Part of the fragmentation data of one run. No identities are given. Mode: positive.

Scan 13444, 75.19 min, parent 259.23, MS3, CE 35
big peaks (above 25% of base peak)	231.339	241.285
mid-size peaks (5-25%)	141.032	145.140	159.109	163.015	173.110	175.060	185.196	188.315	201.218

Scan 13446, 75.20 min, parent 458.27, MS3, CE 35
big peaks (above 25% of base peak)	261.207	415.282
mid-size peaks (5-25%)	243.092	304.401	441.530
small peaks (below 5%)	269.322	287.152	335.359	360.849	440.277

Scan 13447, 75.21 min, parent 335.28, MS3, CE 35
big peaks (above 25% of base peak)	105.057	121.161	162.957	173.081	243.160	261.238	275.409	317.253
mid-size peaks (5-25%)	108.951	116.953	130.954	137.123	145.070	147.022	161.145	175.080	177.030	187.449	201.245	223.160	233.420	241.224

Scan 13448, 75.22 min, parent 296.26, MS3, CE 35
big peaks (above 25% of base peak)	278.282
small peaks (below 5%)	114.034	151.922	159.928	172.020	212.093	242.182

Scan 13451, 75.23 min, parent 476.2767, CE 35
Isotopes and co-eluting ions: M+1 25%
big peaks (above 25% of base peak)	335.309	458.196
mid-size peaks (5-25%)	415.219
small peaks (below 5%)	261.301	433.138

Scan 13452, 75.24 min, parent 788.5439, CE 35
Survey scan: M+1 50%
big peaks (above 25% of base peak)	603.501

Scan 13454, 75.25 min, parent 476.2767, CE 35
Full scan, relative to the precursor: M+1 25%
big peaks (above 25% of base peak)	336.368	458.421	459.279
mid-size peaks (5-25%)	262.189	335.310	416.216
small peaks (below 5%)	415.391

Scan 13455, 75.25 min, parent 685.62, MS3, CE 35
big peaks (above 25% of base peak)	502.743	626.429
mid-size peaks (5-25%)	264.450	546.295	641.313
small peaks (below 5%)	282.413

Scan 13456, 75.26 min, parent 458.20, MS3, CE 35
big peaks (above 25% of base peak)	261.190	415.221
mid-size peaks (5-25%)	243.271	304.403
small peaks (below 5%)	131.059	165.076	233.156	317.341	322.321	335.345	345.182	348.401	359.001	440.379

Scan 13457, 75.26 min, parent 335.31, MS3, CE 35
big peaks (above 25% of base peak)	133.080	147.154	158.991	261.238	317.370
mid-size peaks (5-25%)	108.986	119.052	121.170	131.135	134.995	145.083	149.106	157.119	160.999	162.998	173.079	175.053	177.176	199.248	235.152	275.297	299.380

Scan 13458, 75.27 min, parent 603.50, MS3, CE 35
big peaks (above 25% of base peak)	205.494	246.982	263.223	265.389	301.305	319.423	321.398	341.550	403.498	529.724	585.625
mid-size peaks (5-25%)	189.156	245.580	248.872	261.276	325.685	339.256	399.647	491.521	547.661

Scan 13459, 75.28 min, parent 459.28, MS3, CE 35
big peaks (above 25% of base peak)	262.190	415.565	416.238
mid-size peaks (5-25%)	150.055	243.220	244.239	261.248	304.467	305.145
small peaks (below 5%)	134.242	137.217	155.020	176.899	183.201	288.516	293.102	332.296	348.654	362.489	430.331

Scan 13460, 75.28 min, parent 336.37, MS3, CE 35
big peaks (above 25% of base peak)	106.782	109.266	110.090	124.007	133.226	134.188	135.925	149.065	160.202	161.171	162.230	171.226	174.067	186.106	188.326	222.257	243.402	260.395	261.472	262.407	280.271	318.381

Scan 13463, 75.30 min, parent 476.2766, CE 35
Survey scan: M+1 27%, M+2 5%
big peaks (above 25% of base peak)	335.362	458.206
mid-size peaks (5-25%)	415.159
small peaks (below 5%)	261.267

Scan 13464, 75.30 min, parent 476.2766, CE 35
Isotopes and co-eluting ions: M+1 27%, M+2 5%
big peaks (above 25% of base peak)	335.320	336.368	458.228	459.241
mid-size peaks (5-25%)	415.240	416.290
small peaks (below 5%)	262.299

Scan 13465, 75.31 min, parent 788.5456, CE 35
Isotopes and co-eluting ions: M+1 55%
big peaks (above 25% of base peak)	603.506

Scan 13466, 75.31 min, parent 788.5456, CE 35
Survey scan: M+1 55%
big peaks (above 25% of base peak)	603.589	604.540
small peaks (below 5%)	690.000

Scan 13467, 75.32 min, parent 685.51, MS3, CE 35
big peaks (above 25% of base peak)	502.652	516.453	626.527
mid-size peaks (5-25%)	264.229	278.460	655.565

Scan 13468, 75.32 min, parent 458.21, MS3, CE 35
big peaks (above 25% of base peak)	261.323	415.184
mid-size peaks (5-25%)	243.268	304.256	429.309
small peaks (below 5%)	149.213	155.087	331.391	359.044	440.542

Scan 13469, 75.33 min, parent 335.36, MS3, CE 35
big peaks (above 25% of base peak)	105.081	121.016	133.116	145.059	149.151	161.040	162.956	173.127	199.450	243.063	261.260	299.309	317.349
mid-size peaks (5-25%)	116.945	119.129	123.093	130.995	135.066	146.992	159.123	211.280	219.227

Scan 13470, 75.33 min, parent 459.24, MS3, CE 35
big peaks (above 25% of base peak)	262.247	415.160	416.357
mid-size peaks (5-25%)	163.120	243.264	244.314	261.287	304.256	305.406	331.121	429.373	441.030
small peaks (below 5%)	136.112	147.080	154.909	173.215	205.143	215.255	219.255	389.365	430.373

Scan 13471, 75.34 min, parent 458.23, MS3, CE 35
big peaks (above 25% of base peak)	304.479	415.202
mid-size peaks (5-25%)	155.066	243.414	261.370	321.140	440.053
small peaks (below 5%)	137.909	320.251	335.632

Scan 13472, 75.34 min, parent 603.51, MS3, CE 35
big peaks (above 25% of base peak)	263.302	265.317	301.239	319.305	321.543	511.494	529.488
mid-size peaks (5-25%)	191.313	221.180	246.825	252.002	267.169	317.463	325.437	337.240	339.320	341.350	451.814	543.867

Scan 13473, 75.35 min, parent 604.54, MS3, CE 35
big peaks (above 25% of base peak)	265.071	266.414	284.346	319.827	320.556	321.653	324.441	337.276	342.324
mid-size peaks (5-25%)	204.149	245.599	263.091	267.409	341.279	529.579

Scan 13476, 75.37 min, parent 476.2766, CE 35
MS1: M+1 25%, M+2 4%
big peaks (above 25% of base peak)	336.283	458.386	459.241
mid-size peaks (5-25%)	335.328	416.240
small peaks (below 5%)	261.195	262.303	434.296

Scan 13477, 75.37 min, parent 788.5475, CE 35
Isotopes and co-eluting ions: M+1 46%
big peaks (above 25% of base peak)	603.508

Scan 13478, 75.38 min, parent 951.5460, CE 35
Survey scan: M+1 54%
big peaks (above 25% of base peak)	476.302
mid-size peaks (5-25%)	335.366	458.315	743.175	938.346
small peaks (below 5%)	415.210	458.936	897.237	932.785

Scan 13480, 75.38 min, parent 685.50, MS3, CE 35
big peaks (above 25% of base peak)	502.542	626.457
mid-size peaks (5-25%)	516.461

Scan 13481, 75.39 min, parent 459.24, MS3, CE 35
big peaks (above 25% of base peak)	262.270	416.248
mid-size peaks (5-25%)	154.952	243.251	244.289	261.142	305.356	415.279	430.413	441.322
small peaks (below 5%)	161.089	164.082	191.140	234.475	292.797	304.682	318.241	336.382	349.184	381.365

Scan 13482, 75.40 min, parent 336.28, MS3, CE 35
big peaks (above 25% of base peak)	146.086	173.964	176.117	178.142	240.195	244.098	262.195	300.481	318.344
mid-size peaks (5-25%)	107.217	130.874	133.125	146.926	148.129	159.179	180.231	184.161	237.233	252.677	260.240	261.322	282.182

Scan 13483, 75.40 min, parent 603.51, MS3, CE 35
big peaks (above 25% of base peak)	265.403
mid-size peaks (5-25%)	247.203	263.263	323.415	429.693	441.177	529.447

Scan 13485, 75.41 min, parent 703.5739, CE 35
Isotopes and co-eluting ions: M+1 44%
big peaks (above 25% of base peak)	685.568	686.470
mid-size peaks (5-25%)	627.215
small peaks (below 5%)	372.213	502.891	626.416	645.090

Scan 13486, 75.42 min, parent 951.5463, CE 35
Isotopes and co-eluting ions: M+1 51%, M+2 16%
big peaks (above 25% of base peak)	476.200
mid-size peaks (5-25%)	458.243
small peaks (below 5%)	335.223	415.340

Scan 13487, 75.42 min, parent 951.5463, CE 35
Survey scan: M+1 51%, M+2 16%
big peaks (above 25% of base peak)	476.218	477.320
mid-size peaks (5-25%)	458.256
small peaks (below 5%)	304.276	334.879	336.390	459.309	873.484	890.841	903.759	922.273

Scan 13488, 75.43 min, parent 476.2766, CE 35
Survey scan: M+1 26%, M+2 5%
big peaks (above 25% of base peak)	336.352	337.394	459.249	460.234
mid-size peaks (5-25%)	335.239	417.400	458.446
small peaks (below 5%)	263.205	416.186	435.337

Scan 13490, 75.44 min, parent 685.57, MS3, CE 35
big peaks (above 25% of base peak)	502.528	626.504
mid-size peaks (5-25%)	278.512
small peaks (below 5%)	429.092

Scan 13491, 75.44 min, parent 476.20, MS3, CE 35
big peaks (above 25% of base peak)	335.474	458.228
small peaks (below 5%)	187.253	237.143	243.414	261.121

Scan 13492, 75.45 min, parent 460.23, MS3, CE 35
big peaks (above 25% of base peak)	263.147	416.400	417.310
mid-size peaks (5-25%)	153.117	154.977	158.933	244.274	245.407	261.250	262.147	281.374	303.993	305.287	306.199	322.368	337.138	368.387	375.440	431.487
small peaks (below 5%)	149.988	277.064	360.751

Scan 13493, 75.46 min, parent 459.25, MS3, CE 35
big peaks (above 25% of base peak)	243.315	305.409	415.553	416.346
mid-size peaks (5-25%)	173.032	199.138	244.165	262.294	360.391	362.360	378.723	441.603
small peaks (below 5%)	188.103	261.194	288.430	313.729	430.527

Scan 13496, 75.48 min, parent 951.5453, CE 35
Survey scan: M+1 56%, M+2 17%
big peaks (above 25% of base peak)	476.280
mid-size peaks (5-25%)	335.308	458.234
small peaks (below 5%)	889.416	932.994

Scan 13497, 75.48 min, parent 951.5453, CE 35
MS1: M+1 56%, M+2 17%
big peaks (above 25% of base peak)	476.301	477.308
mid-size peaks (5-25%)	335.320	337.210	458.230	459.268
small peaks (below 5%)	379.124	790.681	890.030

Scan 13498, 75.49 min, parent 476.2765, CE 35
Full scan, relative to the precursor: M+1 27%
big peaks (above 25% of base peak)	337.315	460.224
mid-size peaks (5-25%)	335.416	336.375	417.244	458.231

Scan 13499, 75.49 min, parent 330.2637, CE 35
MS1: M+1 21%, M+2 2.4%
big peaks (above 25% of base peak)	295.087
small peaks (below 5%)	277.240	312.217

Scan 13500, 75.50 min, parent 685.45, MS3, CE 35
big peaks (above 25% of base peak)	264.316	502.591	626.368
mid-size peaks (5-25%)	317.415	633.179

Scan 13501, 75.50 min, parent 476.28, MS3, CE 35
big peaks (above 25% of base peak)	335.313	458.245
mid-size peaks (5-25%)	261.066	433.363
small peaks (below 5%)	243.216	322.364	397.309	415.489

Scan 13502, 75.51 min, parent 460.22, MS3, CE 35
big peaks (above 25% of base peak)	262.321	415.834	417.202
mid-size peaks (5-25%)	154.939	202.363	217.815	244.330	245.243	261.290	263.307	304.163	306.426	336.452	401.523
small peaks (below 5%)	133.132	150.019	157.138	287.444	305.464	320.329	360.567	375.174

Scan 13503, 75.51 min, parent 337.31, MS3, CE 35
big peaks (above 25% of base peak)	98.068	121.649	124.106	133.022	148.117	159.794	173.232	175.093	176.292	176.983	189.289	203.424	212.104	238.030	261.723	301.349	319.477
mid-size peaks (5-25%)	104.927	136.001	151.140	192.007	193.152

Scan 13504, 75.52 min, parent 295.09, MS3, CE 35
big peaks (above 25% of base peak)	277.270
mid-size peaks (5-25%)	170.900
small peaks (below 5%)	211.068	225.103

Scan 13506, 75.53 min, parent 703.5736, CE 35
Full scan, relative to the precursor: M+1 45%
big peaks (above 25% of base peak)	685.548	686.577
small peaks (below 5%)	434.101	447.047	540.785	541.643	644.145

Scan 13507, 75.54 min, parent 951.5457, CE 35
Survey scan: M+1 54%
big peaks (above 25% of base peak)	476.174	477.288
mid-size peaks (5-25%)	335.268	458.242
small peaks (below 5%)	459.203	790.515

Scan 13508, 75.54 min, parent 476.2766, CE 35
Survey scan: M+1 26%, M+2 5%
big peaks (above 25% of base peak)	337.366	460.218
mid-size peaks (5-25%)	335.343	336.412	417.223	458.254	459.554

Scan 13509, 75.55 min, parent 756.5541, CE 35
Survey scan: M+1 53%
big peaks (above 25% of base peak)	603.319	644.448	654.399	695.755	720.717	738.854
mid-size peaks (5-25%)	571.521

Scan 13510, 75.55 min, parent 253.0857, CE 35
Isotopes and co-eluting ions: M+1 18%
big peaks (above 25% of base peak)	150.998	225.172	238.181
mid-size peaks (5-25%)	152.097	167.154	169.129	197.168	210.954	217.200
small peaks (below 5%)	129.996	161.166	164.921	165.927	175.115	179.123	182.042	185.002	193.986	207.260	224.269	226.913	251.068

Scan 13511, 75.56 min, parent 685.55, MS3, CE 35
big peaks (above 25% of base peak)	626.482
mid-size peaks (5-25%)	502.707
small peaks (below 5%)	548.753

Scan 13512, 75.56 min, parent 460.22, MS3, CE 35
big peaks (above 25% of base peak)	263.349	416.346	417.308
mid-size peaks (5-25%)	148.954	156.022	161.165	243.123	244.273	245.271	261.017	262.069	304.402	305.326	306.367	375.379	415.667	442.399	443.386
small peaks (below 5%)	279.193	360.287	376.207	432.222

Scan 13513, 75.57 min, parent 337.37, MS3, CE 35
big peaks (above 25% of base peak)	105.871	108.738	116.816	133.002	134.117	134.991	147.132	148.201	149.134	160.131	177.811	244.657	249.257	261.501	273.169	319.530
mid-size peaks (5-25%)	121.036	124.001	179.390	203.230	211.198	279.521

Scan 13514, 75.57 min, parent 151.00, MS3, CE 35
big peaks (above 25% of base peak)	94.873	107.022

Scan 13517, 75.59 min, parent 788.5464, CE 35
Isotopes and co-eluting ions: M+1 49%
big peaks (above 25% of base peak)	603.495	604.515
small peaks (below 5%)	728.435

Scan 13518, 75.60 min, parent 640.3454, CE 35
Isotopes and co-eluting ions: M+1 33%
big peaks (above 25% of base peak)	604.358	622.263
mid-size peaks (5-25%)	286.142	337.370	544.262
small peaks (below 5%)	304.041	556.340	586.345

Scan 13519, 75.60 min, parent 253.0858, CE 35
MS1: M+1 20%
big peaks (above 25% of base peak)	151.077	225.070	235.135
mid-size peaks (5-25%)	151.885	167.097	176.994	181.882	183.009	192.978	197.222	210.936	234.151	238.161
small peaks (below 5%)	90.977	103.951	106.880	121.061	126.910	136.924	157.112	161.177	206.866

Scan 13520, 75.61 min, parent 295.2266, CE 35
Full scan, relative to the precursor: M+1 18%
big peaks (above 25% of base peak)	277.212
small peaks (below 5%)	171.083	184.966	207.118	225.099	241.249	259.282

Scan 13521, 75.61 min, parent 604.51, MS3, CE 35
big peaks (above 25% of base peak)	190.286	203.246	246.139	248.192	263.399	264.118	265.150	319.236
mid-size peaks (5-25%)	397.756	529.774	530.725

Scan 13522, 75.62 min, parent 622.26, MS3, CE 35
big peaks (above 25% of base peak)	604.291
mid-size peaks (5-25%)	286.063	337.362	526.389	544.291	556.493	568.187	586.323
small peaks (below 5%)	187.963	206.112	250.268

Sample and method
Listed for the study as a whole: food metagenome, blank sample
Acquired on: LTQ-FT (Thermo Fisher Scientific)
Sample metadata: organism: food metagenome; food: Bread
Dataset: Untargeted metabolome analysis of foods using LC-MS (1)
